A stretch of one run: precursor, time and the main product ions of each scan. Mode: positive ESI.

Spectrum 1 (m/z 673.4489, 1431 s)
[85.9980, 4%] [90.9769, 12%] [129.9877, 10%] [158.9640, 3%] [226.9517, 17%] [227.2004, 4%] [265.9625, 31%] [266.9648, 3%] [333.9512, 3%] [362.9271, 3%]
[401.9377, 5%] [673.4497, 100%]

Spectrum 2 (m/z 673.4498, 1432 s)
[85.9972, 2%] [90.9767, 10%] [129.9874, 9%] [158.9641, 3%] [226.9516, 17%] [227.2018, 2%] [265.9631, 30%] [266.9650, 2%] [362.9264, 3%] [401.9368, 5%]
[673.4495, 100%]

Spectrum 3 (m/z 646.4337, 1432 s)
[90.9763, 4%] [129.9876, 7%] [226.9508, 5%] [265.9626, 15%] [304.9730, 7%] [646.4339, 100%]

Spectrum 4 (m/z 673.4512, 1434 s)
[85.9979, 4%] [90.9767, 14%] [129.9870, 14%] [226.9512, 23%] [265.9624, 41%] [401.9376, 10%] [673.4489, 100%]

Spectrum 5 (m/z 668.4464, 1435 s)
[158.9643, 3%] [226.9516, 9%] [668.4476, 100%]

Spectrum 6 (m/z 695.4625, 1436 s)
[90.9769, 4%] [226.9512, 6%] [265.9621, 5%] [695.4627, 100%]

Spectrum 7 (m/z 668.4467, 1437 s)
[90.9764, 4%] [226.9512, 8%] [668.4470, 100%]

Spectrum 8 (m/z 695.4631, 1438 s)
[129.9882, 3%] [226.9520, 3%] [695.4628, 100%]

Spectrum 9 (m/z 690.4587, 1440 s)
[226.9517, 6%] [265.9626, 4%] [690.4603, 100%]

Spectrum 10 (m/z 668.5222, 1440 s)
[226.9516, 8%] [668.5220, 100%]

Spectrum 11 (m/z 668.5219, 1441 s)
[226.9512, 4%] [386.2651, 3%] [668.5211, 100%]

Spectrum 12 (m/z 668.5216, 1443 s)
[226.9519, 1%] [386.2662, 3%] [387.2695, 1%] [668.5222, 100%]

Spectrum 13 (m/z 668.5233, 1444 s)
[386.2671, 4%] [387.2699, 1%] [668.5223, 100%]

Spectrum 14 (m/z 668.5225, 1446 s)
[386.2669, 4%] [387.2718, 1%] [668.5225, 100%]

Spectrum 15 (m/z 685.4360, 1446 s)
[265.9636, 2%] [683.4350, 2%] [685.4358, 100%]

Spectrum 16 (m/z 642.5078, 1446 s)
[129.9873, 5%] [226.9519, 4%] [265.9621, 14%] [304.9741, 8%] [642.5063, 100%]

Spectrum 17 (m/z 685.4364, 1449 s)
[226.9522, 1%] [265.9620, 1%] [304.9742, 1%] [683.4323, 1%] [685.4354, 100%]

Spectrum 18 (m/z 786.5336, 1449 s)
[122.0967, 43%] [123.0996, 7%] [124.0869, 100%] [125.0904, 8%] [226.9516, 5%] [251.0464, 5%] [327.0781, 24%] [383.1399, 8%] [551.3286, 12%] [607.3914, 15%]
[608.3957, 7%] [663.4551, 15%] [664.4583, 6%]

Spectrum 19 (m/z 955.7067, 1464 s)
[129.9872, 4%] [265.9625, 4%] [955.7053, 100%]

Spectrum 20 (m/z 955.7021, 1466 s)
[129.9871, 4%] [265.9624, 3%] [955.7059, 100%]

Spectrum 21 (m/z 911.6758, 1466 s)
[911.6803, 100%]

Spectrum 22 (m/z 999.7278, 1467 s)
[129.9875, 5%] [999.7319, 100%]

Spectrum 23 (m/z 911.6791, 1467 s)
[90.9764, 2%] [911.6789, 100%]

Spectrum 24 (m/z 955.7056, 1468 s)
[129.9883, 5%] [265.9622, 6%] [955.7052, 100%]

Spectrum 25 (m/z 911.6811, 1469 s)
[911.6793, 100%]

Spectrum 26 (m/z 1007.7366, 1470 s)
[1007.7372, 100%]

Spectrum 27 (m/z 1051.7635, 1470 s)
[129.9876, 6%] [226.9504, 3%] [1051.7642, 100%]

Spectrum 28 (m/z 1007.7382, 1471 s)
[1007.7390, 100%]

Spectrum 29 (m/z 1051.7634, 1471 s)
[90.9766, 2%] [129.9878, 2%] [769.5077, 2%] [1051.7634, 100%]

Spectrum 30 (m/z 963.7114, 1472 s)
[90.9764, 2%] [963.7109, 100%]

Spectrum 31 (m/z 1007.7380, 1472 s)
[725.4801, 1%] [1007.7383, 100%]

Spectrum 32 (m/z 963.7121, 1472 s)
[963.7113, 100%]

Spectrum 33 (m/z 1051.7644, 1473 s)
[129.9880, 3%] [771.5255, 3%] [1051.7634, 100%]

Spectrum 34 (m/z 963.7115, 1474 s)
[963.7110, 100%]

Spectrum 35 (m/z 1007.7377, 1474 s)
[725.4816, 1%] [1007.7369, 100%]

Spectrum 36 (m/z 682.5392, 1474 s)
[129.9881, 5%] [265.9633, 5%] [304.9744, 6%] [682.5383, 100%]

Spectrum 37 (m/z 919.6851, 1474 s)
[129.9878, 2%] [265.9649, 2%] [919.6844, 100%]

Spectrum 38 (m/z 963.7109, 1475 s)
[963.7117, 100%]

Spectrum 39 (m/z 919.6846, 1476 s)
[129.9878, 1%] [919.6851, 100%]

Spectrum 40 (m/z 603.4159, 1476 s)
[85.9975, 4%] [90.9766, 9%] [129.9873, 6%] [226.9520, 14%] [265.9632, 38%] [603.4164, 100%]

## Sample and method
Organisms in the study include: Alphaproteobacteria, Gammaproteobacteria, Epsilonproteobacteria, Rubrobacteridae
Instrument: maXis
Method: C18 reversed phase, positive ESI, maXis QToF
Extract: acetone extract of biomass
Material: bacterial cells
Project: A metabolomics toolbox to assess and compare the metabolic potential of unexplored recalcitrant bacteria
